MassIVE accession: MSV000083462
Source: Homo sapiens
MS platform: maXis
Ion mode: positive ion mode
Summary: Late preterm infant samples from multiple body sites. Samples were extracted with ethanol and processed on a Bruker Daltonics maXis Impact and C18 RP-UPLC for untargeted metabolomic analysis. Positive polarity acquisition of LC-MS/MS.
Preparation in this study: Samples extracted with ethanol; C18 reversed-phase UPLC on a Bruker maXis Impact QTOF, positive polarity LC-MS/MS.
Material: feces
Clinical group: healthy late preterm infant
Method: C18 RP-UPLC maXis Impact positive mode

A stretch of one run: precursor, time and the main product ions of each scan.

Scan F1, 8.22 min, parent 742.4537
| m/z | rel. int. |
|---|---|
| 89.061 | 1 |
| 99.045 | 1 |
| 133.089 | 2 |
| 145.052 | 13 |
| 146.055 | 2 |
| 177.112 | 1 |
| 233.104 | 1 |
| 238.116 | 1 |
| 309.283 | 35 |
| 310.286 | 7 |
| 311.289 | 2 |
| 353.314 | 1 |
| 393.213 | 2 |
| 437.243 | 2 |
| 739.499 | 1 |
| 739.977 | 2 |
| 740.476 | 3 |
| 742.454 | 100 |

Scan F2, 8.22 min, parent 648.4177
| m/z | rel. int. |
|---|---|
| 309.283 | 17 |
| 310.285 | 4 |
| 337.109 | 100 |
| 337.277 | 3 |
| 338.112 | 12 |
| 648.417 | 49 |

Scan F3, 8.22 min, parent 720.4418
| m/z | rel. int. |
|---|---|
| 89.063 | 2 |
| 133.087 | 3 |
| 144.080 | 2 |
| 145.052 | 14 |
| 177.113 | 1 |
| 309.283 | 37 |
| 310.286 | 8 |
| 311.289 | 1 |
| 349.187 | 1 |
| 393.215 | 3 |
| 437.241 | 1 |
| 718.467 | 2 |
| 720.440 | 100 |

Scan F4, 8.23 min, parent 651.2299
| m/z | rel. int. |
|---|---|
| 309.283 | 3 |
| 337.110 | 100 |
| 338.113 | 19 |
| 648.419 | 25 |
| 648.918 | 17 |
| 649.421 | 7 |

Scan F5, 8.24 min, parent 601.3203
| m/z | rel. int. |
|---|---|
| 133.088 | 2 |
| 177.032 | 3 |
| 179.070 | 14 |
| 180.075 | 1 |
| 197.081 | 2 |
| 213.031 | 2 |
| 215.047 | 1 |
| 241.025 | 1 |
| 259.037 | 16 |
| 260.039 | 1 |
| 309.283 | 16 |
| 310.287 | 3 |
| 315.101 | 41 |
| 316.105 | 5 |
| 365.143 | 1 |
| 369.110 | 1 |
| 371.131 | 1 |
| 397.111 | 2 |
| 427.190 | 2 |
| 443.188 | 4 |
| 445.202 | 2 |
| 471.182 | 10 |
| 472.188 | 2 |
| 499.248 | 11 |
| 500.254 | 4 |
| 501.265 | 4 |
| 502.269 | 1 |
| 527.246 | 14 |
| 528.249 | 4 |
| 545.258 | 15 |
| 546.262 | 4 |
| 601.321 | 100 |

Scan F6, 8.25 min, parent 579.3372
| m/z | rel. int. |
|---|---|
| 152.996 | 6 |
| 162.982 | 9 |
| 180.992 | 48 |
| 199.002 | 10 |
| 216.992 | 8 |
| 219.008 | 10 |
| 235.003 | 33 |
| 236.007 | 3 |
| 237.055 | 10 |
| 244.988 | 18 |
| 262.998 | 100 |
| 264.003 | 10 |
| 281.008 | 4 |
| 291.067 | 5 |
| 293.119 | 3 |
| 309.283 | 22 |
| 310.286 | 5 |
| 319.062 | 16 |
| 375.128 | 5 |
| 393.136 | 6 |
| 449.200 | 8 |

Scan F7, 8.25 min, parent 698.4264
| m/z | rel. int. |
|---|---|
| 133.088 | 2 |
| 145.052 | 13 |
| 309.283 | 37 |
| 310.287 | 8 |
| 337.110 | 1 |
| 393.216 | 3 |
| 437.242 | 2 |
| 696.441 | 5 |
| 698.426 | 100 |

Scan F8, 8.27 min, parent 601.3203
| m/z | rel. int. |
|---|---|
| 177.031 | 3 |
| 179.070 | 13 |
| 197.079 | 1 |
| 215.046 | 1 |
| 259.037 | 15 |
| 260.041 | 1 |
| 309.284 | 5 |
| 315.101 | 39 |
| 316.104 | 6 |
| 397.107 | 1 |
| 427.192 | 2 |
| 443.188 | 3 |
| 445.200 | 2 |
| 471.182 | 9 |
| 472.186 | 2 |
| 499.250 | 10 |
| 500.255 | 3 |
| 501.265 | 4 |
| 527.246 | 16 |
| 528.250 | 4 |
| 545.257 | 16 |
| 546.261 | 4 |
| 601.321 | 100 |

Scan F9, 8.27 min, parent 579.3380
| m/z | rel. int. |
|---|---|
| 152.996 | 7 |
| 162.981 | 8 |
| 180.992 | 48 |
| 191.013 | 3 |
| 199.002 | 10 |
| 216.992 | 6 |
| 219.008 | 8 |
| 235.004 | 34 |
| 237.054 | 9 |
| 244.987 | 21 |
| 262.998 | 100 |
| 264.002 | 10 |
| 281.011 | 5 |
| 291.066 | 4 |
| 293.117 | 4 |
| 309.284 | 14 |
| 319.062 | 15 |
| 375.126 | 5 |
| 393.136 | 6 |
| 449.201 | 9 |

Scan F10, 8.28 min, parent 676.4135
| m/z | rel. int. |
|---|---|
| 145.052 | 14 |
| 309.283 | 32 |
| 310.288 | 8 |
| 337.109 | 54 |
| 338.111 | 8 |
| 365.141 | 100 |
| 366.145 | 16 |
| 674.418 | 10 |
| 676.414 | 80 |

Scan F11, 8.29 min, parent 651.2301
| m/z | rel. int. |
|---|---|
| 309.284 | 9 |
| 337.109 | 100 |
| 338.113 | 18 |
| 339.114 | 3 |

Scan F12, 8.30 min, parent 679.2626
| m/z | rel. int. |
|---|---|
| 309.285 | 3 |
| 337.109 | 48 |
| 338.112 | 11 |
| 365.141 | 100 |
| 366.143 | 26 |
| 367.146 | 3 |
| 676.413 | 32 |
| 676.914 | 28 |
| 677.417 | 12 |

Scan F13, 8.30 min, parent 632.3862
| m/z | rel. int. |
|---|---|
| 69.072 | 3 |
| 89.064 | 1 |
| 97.101 | 2 |
| 99.045 | 1 |
| 133.086 | 3 |
| 144.081 | 2 |
| 145.052 | 12 |
| 177.113 | 2 |
| 247.251 | 1 |
| 265.252 | 2 |
| 309.282 | 39 |
| 310.233 | 2 |
| 310.288 | 10 |
| 311.289 | 2 |
| 323.090 | 1 |
| 337.112 | 2 |
| 349.184 | 3 |
| 437.244 | 2 |
| 445.326 | 3 |
| 489.346 | 2 |
| 630.394 | 19 |
| 632.386 | 100 |

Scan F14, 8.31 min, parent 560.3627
| m/z | rel. int. |
|---|---|
| 133.086 | 10 |
| 309.282 | 44 |
| 310.287 | 13 |
| 558.350 | 7 |
| 560.361 | 100 |

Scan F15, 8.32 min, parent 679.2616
| m/z | rel. int. |
|---|---|
| 337.109 | 47 |
| 338.112 | 10 |
| 365.140 | 100 |
| 366.144 | 22 |
| 676.413 | 10 |
| 676.916 | 6 |
| 677.414 | 5 |

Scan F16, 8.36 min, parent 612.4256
| m/z | rel. int. |
|---|---|
| 85.103 | 3 |
| 117.094 | 3 |
| 133.090 | 4 |
| 180.991 | 3 |
| 306.151 | 3 |
| 309.284 | 4 |
| 608.883 | 5 |
| 609.351 | 6 |
| 609.387 | 10 |
| 609.901 | 4 |
| 610.367 | 22 |
| 610.874 | 10 |
| 612.423 | 100 |

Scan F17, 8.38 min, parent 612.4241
| m/z | rel. int. |
|---|---|
| 117.093 | 3 |
| 180.991 | 2 |
| 267.163 | 2 |
| 608.881 | 6 |
| 609.383 | 9 |
| 610.364 | 8 |
| 610.875 | 5 |
| 612.424 | 100 |

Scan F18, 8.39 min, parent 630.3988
| m/z | rel. int. |
|---|---|
| 125.001 | 5 |
| 309.281 | 7 |
| 331.213 | 5 |
| 337.105 | 8 |
| 367.115 | 5 |
| 401.287 | 6 |
| 455.167 | 5 |
| 489.337 | 11 |
| 490.353 | 5 |
| 533.387 | 7 |
| 577.407 | 6 |
| 627.401 | 9 |
| 630.393 | 100 |

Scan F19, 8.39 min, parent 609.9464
| m/z | rel. int. |
|---|---|
| 117.091 | 8 |
| 175.135 | 5 |
| 367.115 | 6 |
| 402.301 | 5 |
| 445.325 | 11 |
| 446.324 | 5 |
| 447.297 | 9 |
| 489.342 | 8 |
| 533.374 | 6 |
| 577.399 | 6 |
| 603.411 | 5 |
| 608.309 | 7 |
| 608.382 | 100 |

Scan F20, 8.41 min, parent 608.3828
| m/z | rel. int. |
|---|---|
| 117.091 | 7 |
| 125.003 | 6 |
| 323.087 | 10 |
| 337.108 | 13 |
| 365.145 | 7 |
| 367.119 | 11 |
| 401.287 | 8 |
| 411.147 | 5 |
| 445.322 | 7 |
| 455.169 | 8 |
| 489.339 | 18 |
| 499.197 | 6 |
| 533.371 | 14 |
| 543.219 | 8 |
| 577.396 | 7 |
| 603.414 | 8 |
| 605.400 | 6 |
| 605.462 | 7 |
| 608.380 | 100 |

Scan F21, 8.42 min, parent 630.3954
| m/z | rel. int. |
|---|---|
| 89.063 | 4 |
| 125.001 | 8 |
| 133.088 | 4 |
| 149.063 | 4 |
| 177.112 | 4 |
| 309.277 | 5 |
| 313.211 | 5 |
| 323.093 | 7 |
| 331.212 | 5 |
| 337.107 | 6 |
| 367.115 | 6 |
| 411.141 | 5 |
| 445.313 | 4 |
| 455.175 | 7 |
| 471.332 | 6 |
| 489.346 | 7 |
| 499.190 | 5 |
| 533.361 | 4 |
| 543.217 | 5 |
| 559.388 | 5 |
| 577.396 | 9 |
| 597.357 | 5 |
| 603.420 | 5 |
| 621.422 | 6 |
| 627.394 | 5 |
| 630.395 | 100 |

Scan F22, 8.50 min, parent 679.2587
| m/z | rel. int. |
|---|---|
| 337.107 | 46 |
| 338.111 | 10 |
| 351.291 | 4 |
| 365.140 | 100 |
| 366.143 | 18 |

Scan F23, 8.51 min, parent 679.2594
| m/z | rel. int. |
|---|---|
| 337.108 | 54 |
| 338.111 | 9 |
| 365.140 | 100 |
| 366.144 | 22 |
| 367.146 | 3 |

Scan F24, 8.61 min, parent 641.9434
| m/z | rel. int. |
|---|---|
| 325.205 | 9 |
| 337.107 | 7 |
| 338.111 | 5 |
| 447.293 | 4 |
| 621.442 | 3 |
| 639.374 | 3 |
| 640.334 | 3 |
| 640.400 | 3 |
| 641.944 | 100 |

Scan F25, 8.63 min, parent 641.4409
| m/z | rel. int. |
|---|---|
| 117.093 | 4 |
| 133.091 | 2 |
| 303.147 | 3 |
| 325.200 | 9 |
| 337.112 | 4 |
| 389.247 | 3 |
| 447.298 | 3 |
| 448.298 | 3 |
| 505.348 | 3 |
| 638.424 | 2 |
| 639.395 | 2 |
| 641.444 | 100 |

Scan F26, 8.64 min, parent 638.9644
| m/z | rel. int. |
|---|---|
| 117.093 | 23 |
| 124.998 | 13 |
| 175.133 | 18 |
| 283.265 | 14 |
| 325.203 | 100 |
| 337.107 | 38 |
| 365.142 | 15 |
| 389.256 | 22 |
| 447.311 | 22 |
| 563.381 | 16 |
| 635.430 | 14 |
| 637.397 | 62 |

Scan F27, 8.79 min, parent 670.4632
| m/z | rel. int. |
|---|---|
| 233.173 | 2 |
| 313.202 | 3 |
| 365.138 | 3 |
| 505.339 | 4 |
| 563.382 | 3 |
| 667.443 | 2 |
| 668.408 | 6 |
| 668.910 | 3 |
| 670.464 | 100 |

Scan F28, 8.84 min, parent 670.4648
| m/z | rel. int. |
|---|---|
| 115.076 | 1 |
| 117.091 | 4 |
| 175.135 | 2 |
| 337.088 | 1 |
| 365.129 | 2 |
| 371.245 | 1 |
| 389.251 | 2 |
| 407.210 | 2 |
| 447.295 | 3 |
| 505.335 | 2 |
| 621.426 | 2 |
| 667.461 | 2 |
| 668.407 | 1 |
| 670.464 | 100 |

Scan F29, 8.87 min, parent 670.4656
| m/z | rel. int. |
|---|---|
| 117.091 | 3 |
| 175.135 | 2 |
| 325.203 | 2 |
| 337.107 | 2 |
| 365.134 | 2 |
| 389.257 | 4 |
| 407.218 | 4 |
| 667.429 | 2 |
| 670.463 | 100 |

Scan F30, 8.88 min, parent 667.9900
| m/z | rel. int. |
|---|---|
| 97.065 | 23 |
| 117.093 | 38 |
| 157.122 | 23 |
| 175.135 | 35 |
| 186.126 | 29 |
| 337.110 | 49 |
| 357.271 | 40 |
| 447.302 | 35 |
| 505.348 | 49 |
| 563.379 | 21 |
| 621.418 | 32 |
| 665.440 | 100 |
| 666.450 | 57 |
